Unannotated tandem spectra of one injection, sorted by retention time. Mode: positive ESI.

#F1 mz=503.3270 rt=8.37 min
INTENSE, >50%: 503.328 | MODERATE, 15-50%: 389.258	459.343	441.323	485.315	133.107 | FAINT, <15%: 442.320	85.067	149.104	486.321	91.058	460.340	390.258	291.180	127.074	171.103	134.110	430.116	111.079	153.099	335.177	309.190	170.162	336.190	129.075	101.030	105.076	97.035	441.361	81.076	134.138	151.020	485.556	277.209	250.232	328.651

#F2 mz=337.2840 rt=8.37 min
INTENSE, >50%: 81.074	95.090 | MODERATE, 15-50%: 109.106	79.057	91.059	93.074	105.075	67.057	107.088 | FAINT, <15%: 77.042	133.105	119.090	121.107	69.074	123.123	82.078	137.137	83.090	147.124	97.105	78.046	96.095	145.107	144.097	120.094	131.089	124.124	253.195	135.123	111.087	258.899	68.063	161.139	160.125	97.068	83.053

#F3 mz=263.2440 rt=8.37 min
INTENSE, >50%: 95.090	81.074	91.058	79.058 | MODERATE, 15-50%: 105.073	67.058	93.074	109.106	77.042	119.090 | FAINT, <15%: 107.090	133.107	65.042	121.106	83.090	123.119	161.137	69.076	97.072	110.109	82.078	135.125	111.083	96.094	80.062	99.084	92.061	147.117	109.067	106.075	67.096	117.079	103.057	131.090	134.115	246.235

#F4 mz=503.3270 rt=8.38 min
INTENSE, >50%: 503.324	389.257 | MODERATE, 15-50%: 485.316	441.323	133.106	459.338	149.103	390.255 | FAINT, <15%: 442.326	460.349	91.060	111.087	109.068	486.310	129.075	345.226	487.115	501.088	256.047	312.289	153.097	95.089	227.155	291.096	171.108	146.075	155.006	183.123	400.436	360.254	83.093	122.106	389.310	239.152	335.190	83.087

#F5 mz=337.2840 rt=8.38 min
INTENSE, >50%: 95.089	81.074 | MODERATE, 15-50%: 79.058	91.059	93.074	109.107	67.057	105.074	107.091	77.045 | FAINT, <15%: 96.093	121.104	133.107	123.121	83.090	111.085	131.090	97.107	68.062	97.067	155.085	110.108	143.091	82.077	85.069	123.143	119.096	149.140	77.038	161.133	137.139	86.069	95.056	117.076	156.098	119.087

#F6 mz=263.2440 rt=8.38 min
INTENSE, >50%: 81.074	95.090	91.058	79.058 | MODERATE, 15-50%: 67.058	77.041	93.074	105.074	107.090 | FAINT, <15%: 109.107	119.090	92.062	65.041	103.060	82.074	133.107	123.124	97.070	131.090	137.140	96.094	83.091	121.107	181.168	94.075	149.136	135.123	147.124	145.104	78.048	97.107	137.103	110.111	169.115	109.069	106.076

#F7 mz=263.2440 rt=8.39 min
INTENSE, >50%: 95.090	81.073	91.056	79.058 | MODERATE, 15-50%: 93.073	67.058	105.074	77.043	109.106 | FAINT, <15%: 107.091	119.090	121.106	97.069	133.110	147.120	103.060	123.120	96.090	109.066	69.076	94.080	161.138	83.053	123.084	135.078	134.110	83.088	106.077	78.043	151.152	82.076	85.069	137.100	117.068	131.088	97.111

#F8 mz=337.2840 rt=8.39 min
INTENSE, >50%: 95.089	81.074 | MODERATE, 15-50%: 109.106	91.058	79.057	105.072 | FAINT, <15%: 93.074	77.043	67.059	119.090	69.073	83.090	107.092	135.122	121.107	179.149	133.110	143.094	96.093	137.132	80.065	65.041	83.051	261.175	137.141	147.120	120.098	123.124	131.087	128.106	155.094	123.091	124.124	163.145	117.074	150.145

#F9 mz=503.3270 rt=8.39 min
INTENSE, >50%: 503.326 | MODERATE, 15-50%: 441.327	389.253	149.105	459.340	133.104	485.302 | FAINT, <15%: 390.254	443.289	486.333	105.073	443.327	91.056	333.159	134.110	485.334	109.071	127.081	309.193	79.059	107.087	459.302	460.338	378.226	261.172	135.087	165.060	280.107	442.317	389.187	217.164	185.070	391.221	86.100	265.202	277.271

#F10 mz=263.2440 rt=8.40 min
INTENSE, >50%: 81.074	95.090	91.058	79.059	67.057 | MODERATE, 15-50%: 93.073	109.106	77.043	119.092	105.074	107.092 | FAINT, <15%: 97.068	133.100	123.125	92.060	65.042	69.074	94.073	106.081	103.057	96.095	151.115	68.060	134.107	80.063	123.115	123.086	175.152	137.142	78.035	110.105	121.109	133.024	120.094	135.118	177.167

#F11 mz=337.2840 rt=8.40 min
INTENSE, >50%: 95.089	81.075 | MODERATE, 15-50%: 93.073	109.105	79.059	105.072	67.058	121.105	77.044	107.090	108.096	110.108 | FAINT, <15%: 119.088	91.064	105.079	69.075	91.058	133.107	69.063	91.053	106.081	123.122	278.892	96.095	149.137	161.143	149.107	83.086	111.085	65.046	94.073	137.140	159.122	137.126	337.283	114.102

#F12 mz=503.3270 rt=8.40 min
INTENSE, >50%: 503.326	133.105	389.256 | MODERATE, 15-50%: 459.332	134.111	309.190	390.251	91.057 | FAINT, <15%: 441.317	149.107	149.096	361.255	202.036	85.070	485.321	127.081	487.314	441.336	335.170	256.071	79.059	162.033	129.077	334.900	383.223	237.028	125.106	240.110	240.164	233.070	293.106	377.226	431.097	165.044	149.111	135.120

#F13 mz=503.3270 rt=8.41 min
INTENSE, >50%: 503.324 | MODERATE, 15-50%: 389.255	127.075	149.100	133.109	361.283	441.322 | FAINT, <15%: 487.324	391.248	459.351	359.254	442.335	163.074	171.106	109.070	333.169	91.057	252.954	441.351	71.012	107.051	349.169	72.083	484.030	451.065	389.274	291.904	460.347	372.917	405.815	486.313	85.975	105.073	129.096	425.803	67.056

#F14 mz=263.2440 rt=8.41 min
INTENSE, >50%: 95.090	81.073	91.059 | MODERATE, 15-50%: 109.104	93.075	79.058	77.042	105.075	67.060	107.093 | FAINT, <15%: 133.109	138.097	109.096	69.073	96.092	165.127	119.089	83.053	121.132	147.123	93.092	135.124	106.079	97.107	80.062	83.090	92.060	131.085	137.102	82.077	94.077	94.130	132.108	235.148	83.949	103.057

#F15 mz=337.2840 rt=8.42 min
INTENSE, >50%: 95.089	81.073	93.076 | MODERATE, 15-50%: 79.057	109.106	91.059	107.090	105.073	119.093	123.123	69.070	67.060 | FAINT, <15%: 83.093	155.082	110.105	97.104	133.107	107.056	253.053	99.050	210.038	95.058	81.037	92.062	102.096	115.056	281.079	99.084	142.079	162.147	165.174	255.921	77.048	96.093	143.087	156.097

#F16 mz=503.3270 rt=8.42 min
INTENSE, >50%: 503.330	389.258	149.099 | MODERATE, 15-50%: 133.110	441.320	390.249	330.915 | FAINT, <15%: 360.249	459.331	460.338	486.333	115.078	127.079	91.081	485.313	335.187	473.016	389.234	189.112	304.203	320.918	106.067	210.157	405.993	384.925	442.320	192.076	270.914	324.919	325.964	92.064	179.056	211.101	252.260	332.121	390.111

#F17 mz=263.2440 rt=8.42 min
INTENSE, >50%: 81.074	95.090 | MODERATE, 15-50%: 91.058	79.057	93.073	105.071	67.059	109.110	107.092 | FAINT, <15%: 111.087	77.042	141.068	96.093	133.105	82.077	176.154	123.124	130.086	181.109	161.140	97.106	121.099	97.067	132.097	136.061	108.885	223.014	69.075	103.060	135.115	139.119	92.064	142.079	207.031	80.061	110.111

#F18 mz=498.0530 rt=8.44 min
INTENSE, >50%: 454.026	480.043	456.021 | MODERATE, 15-50%: 482.040	328.903 | FAINT, <15%: 455.027	368.923	326.909	481.048	354.915	330.897	457.026	370.922	483.049	361.954	320.927	368.902	362.955	356.923	411.975	311.961	474.026	446.048	245.918	369.928	395.956	381.929	354.031	382.882	332.015	409.967	425.988	376.068	389.973	363.954	322.933

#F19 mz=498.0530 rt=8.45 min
INTENSE, >50%: 454.026	480.039 | MODERATE, 15-50%: 456.025	482.041	328.902	455.028 | FAINT, <15%: 370.916	368.922	481.048	245.916	330.901	412.015	354.021	322.929	483.042	326.913	448.064	320.929	446.056	425.999	414.020	498.051	457.026	381.932	383.951	339.918	472.046	411.967	362.950	438.017	254.914	423.976	376.065	395.952	237.945	286.935

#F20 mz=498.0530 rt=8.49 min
INTENSE, >50%: 454.026	480.045	456.025 | MODERATE, 15-50%: 482.041	481.047	455.030	368.919	328.904 | FAINT, <15%: 457.026	498.048	320.929	326.917	423.976	370.915	269.928	483.043	354.923	354.027	361.965	298.937	323.982	381.942	296.926	439.994	360.948	412.011	289.924	371.921	247.912	279.893	294.922	396.939	259.001	330.901	474.035	448.038

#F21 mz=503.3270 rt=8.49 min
INTENSE, >50%: 503.331 | MODERATE, 15-50%: 389.254	459.333	133.106	149.106	85.071	91.057	167.093 | FAINT, <15%: 150.098	371.941	425.809	388.296	123.088	175.142	257.193	321.128	404.020	407.781	329.989	83.057	377.191	442.299	175.125	348.271	93.077	121.099	124.093	137.101	185.162	312.291	460.327	117.078	213.086	485.310	490.230	111.047

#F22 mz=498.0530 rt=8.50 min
INTENSE, >50%: 454.023	480.041	456.026 | MODERATE, 15-50%: 482.040	368.919	481.044	455.036	457.016	197.137 | FAINT, <15%: 328.898	354.021	397.973	117.074	330.890	361.953	498.048	370.918	376.067	369.924	328.926	384.102	245.919	457.321	326.907	446.049	206.995	341.037	341.915	318.139	269.924	331.905	483.047	367.943	366.946	237.944	259.009

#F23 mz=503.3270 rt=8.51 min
INTENSE, >50%: 503.321	133.107 | MODERATE, 15-50%: 459.337	111.088	425.796 | FAINT, <15%: 325.925	485.294	441.332	412.299	153.106	302.927	99.036	157.099	132.055	374.089	390.131	442.323	291.978	193.026	309.192	134.109	189.040	194.116	328.903	151.061	273.921	291.021	458.332	229.088	363.950	427.788	459.036	486.310	332.894	376.060	121.104

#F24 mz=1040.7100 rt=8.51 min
INTENSE, >50%: 356.252 | MODERATE, 15-50%: 469.339	227.179 | FAINT, <15%: 199.185	328.197	582.423	441.280	86.099	357.257	328.254	470.343	226.224	338.242	685.457	451.338	413.282	342.216	583.421	201.128	681.501	442.283	245.193	564.406	527.350	441.333	526.377	245.135	228.182	227.225	554.359	295.236	459.294	471.356	229.126	652.444	102.064

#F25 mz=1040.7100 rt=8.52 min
INTENSE, >50%: 356.253	469.343 | MODERATE, 15-50%: 199.186	227.181	441.282	357.254	582.427 | FAINT, <15%: 470.339	328.193	451.320	328.257	86.099	342.213	226.221	185.174	654.496	229.125	209.204	417.265	554.383	667.468	358.244	102.057	338.245	200.190	213.165	536.340	228.183	687.440	281.234	455.295	583.428	470.319	296.189	663.478	471.345

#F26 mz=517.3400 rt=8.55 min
INTENSE, >50%: 517.346 | MODERATE, 15-50%: 487.331	471.325	254.145	86.101	443.344 | FAINT, <15%: 448.107	147.075	475.340	215.150	403.274	213.170	474.322	170.130	271.086	448.127	109.107	110.028	458.953	95.092	361.224	358.133	488.358	95.049	226.192	251.055	459.241	393.247	458.328	488.332	107.093	128.040	383.311	406.129	147.117	171.129

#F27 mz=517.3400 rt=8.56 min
INTENSE, >50%: 517.340 | MODERATE, 15-50%: 487.329	473.361 | FAINT, <15%: 488.331	361.224	259.961	86.102	429.133	305.249	443.355	91.058	475.322	102.055	254.143	133.105	226.104	250.111	485.320	201.138	477.458	443.343	375.278	377.216	443.322	199.186	161.060	415.896	199.246	457.809	109.106	218.061	287.866	394.247	277.994	354.278	370.241

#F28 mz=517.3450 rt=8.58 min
INTENSE, >50%: 517.342 | MODERATE, 15-50%: 487.339	361.228	86.103	474.357	473.350 | FAINT, <15%: 254.133	137.138	201.131	458.809	443.336	229.122	147.091	488.326	475.355	473.372	486.308	199.190	485.327	257.163	328.256	444.335	102.061	269.166	375.289	132.106	143.087	185.173	346.218	255.137	374.273	226.201	363.226	93.073	378.269	197.126

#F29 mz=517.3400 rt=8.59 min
INTENSE, >50%: 517.341	473.345 | MODERATE, 15-50%: 254.136	487.333	361.214	255.179	393.258	443.335	474.356 | FAINT, <15%: 485.315	223.175	488.331	152.112	199.184	255.145	185.173	454.319	268.160	256.143	444.338	154.163	133.036	199.148	107.089	215.116	370.246	183.116	269.195	487.447	123.078	381.217	397.126	475.808	157.116	419.318	342.214

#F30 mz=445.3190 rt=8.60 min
INTENSE, >50%: 145.107	105.074	93.073	143.089	185.138	95.091	91.058 | MODERATE, 15-50%: 169.106	183.123	119.089	155.088	157.106	131.091	209.138	211.156	133.105	195.124	117.074	181.108	128.068	159.123	129.076	147.121	237.173	221.139	199.153	193.108	197.144	107.090	251.189	225.172	168.103	79.058	171.122	120.094	222.142

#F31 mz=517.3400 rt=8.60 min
INTENSE, >50%: 517.346 | MODERATE, 15-50%: 147.040	487.328	86.100	473.350 | FAINT, <15%: 223.176	201.131	474.354	254.147	72.086	268.150	87.105	154.165	370.241	141.113	155.144	84.049	227.187	185.168	184.108	473.328	110.064	199.192	361.219	183.111	443.340	107.093	245.090	441.321	91.060	322.714	102.057	467.278	210.152	227.082	129.077

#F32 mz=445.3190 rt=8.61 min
INTENSE, >50%: 145.104	105.073	143.092	131.091	93.074	107.090	157.107	119.089	183.121	91.057 | MODERATE, 15-50%: 169.108	209.136	185.136	197.136	130.072	117.075	155.097	95.089	171.121	159.121	237.172	195.124	252.189	181.108	167.092	196.125	211.160	249.166	133.110	147.124	121.103	141.076	170.112	225.170	129.076	207.124

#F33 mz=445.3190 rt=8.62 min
INTENSE, >50%: 105.075	91.056	143.092 | MODERATE, 15-50%: 155.091	93.073	145.107	107.090	131.089	157.105	119.090	183.119	199.154	133.105	185.139	159.121	95.088	194.114	171.121	181.109	129.073	169.108	79.060	221.146	197.139	147.121	223.156	142.083	225.170	211.152	249.176 | FAINT, <15%: 130.077	253.205	209.139	237.176	198.142	154.081

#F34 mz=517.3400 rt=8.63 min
INTENSE, >50%: 517.346 | MODERATE, 15-50%: 487.332	86.100	473.348	223.173 | FAINT, <15%: 201.133	485.325	84.047	195.173	199.188	444.077	199.173	109.110	254.141	227.187	91.059	443.333	87.108	95.090	253.133	253.232	229.124	444.359	102.059	394.720	510.326	185.169	184.120	215.109	225.179	285.142	137.129	224.172	405.800	474.353	72.086

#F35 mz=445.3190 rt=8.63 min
INTENSE, >50%: 91.059	159.124	133.106	129.075	131.092	145.108	143.093	93.074	119.090	105.074	157.104	195.123	183.122	181.107	197.140 | MODERATE, 15-50%: 117.075	171.120	173.135	169.106	155.091	95.089	146.115	147.118	249.171	81.073	223.151	199.154	251.189	209.138	160.127	207.123	185.145	237.168	168.094	291.222	211.155

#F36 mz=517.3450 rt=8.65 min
INTENSE, >50%: 517.343 | MODERATE, 15-50%: 487.338	255.181	86.100	473.355 | FAINT, <15%: 199.188	84.048	474.358	185.172	361.227	427.369	223.176	475.349	254.131	334.197	465.346	289.189	102.063	229.124	156.111	81.077	132.095	267.256	91.056	268.136	213.091	371.334	352.698	488.338	83.082	256.176	352.231	488.309	254.142	362.229	365.103

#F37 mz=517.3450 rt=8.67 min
INTENSE, >50%: 517.343 | MODERATE, 15-50%: 86.100	473.352	268.147 | FAINT, <15%: 223.171	361.229	473.330	201.129	147.085	487.323	254.135	488.335	101.027	367.239	156.104	391.076	257.160	82.041	255.151	457.812	163.153	475.803	185.182	253.138	252.048	260.131	149.100	280.248	77.038	83.090	96.082	272.194	133.102	214.244	226.210	394.310

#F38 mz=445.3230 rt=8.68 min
INTENSE, >50%: 145.105	105.073	143.092	119.091	195.123	157.104	185.138	93.073 | MODERATE, 15-50%: 171.124	81.071	133.107	107.089	159.120	197.137	183.123	95.090	131.090	91.057	117.075	155.091	135.121	199.157	128.065	169.108	211.155	209.140	79.058	106.075	121.105	201.170	161.137	237.178	193.102	251.190	77.044	156.099

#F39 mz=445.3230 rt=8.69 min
INTENSE, >50%: 105.074	145.102	93.074	143.090	91.058	117.075	119.089	183.122	131.091	169.107	133.104 | MODERATE, 15-50%: 171.125	157.102	185.141	155.088	221.140	159.123	263.186	107.089	95.089	147.120	209.143	147.071	129.077	135.121	223.160	180.099	195.126	199.155	198.141	128.068	259.161	178.084	173.135	207.123	193.106

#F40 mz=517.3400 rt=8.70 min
INTENSE, >50%: 517.343	473.353 | MODERATE, 15-50%: 86.102	487.333	393.258	132.109	255.127	199.189 | FAINT, <15%: 361.225	169.164	328.233	201.127	84.050	154.163	226.221	91.059	254.133	225.180	376.054	425.160	280.243	116.079	298.158	474.354	121.106	329.194	356.271	496.272	187.143	303.293	390.094	444.322	499.312	510.267	82.078	272.140
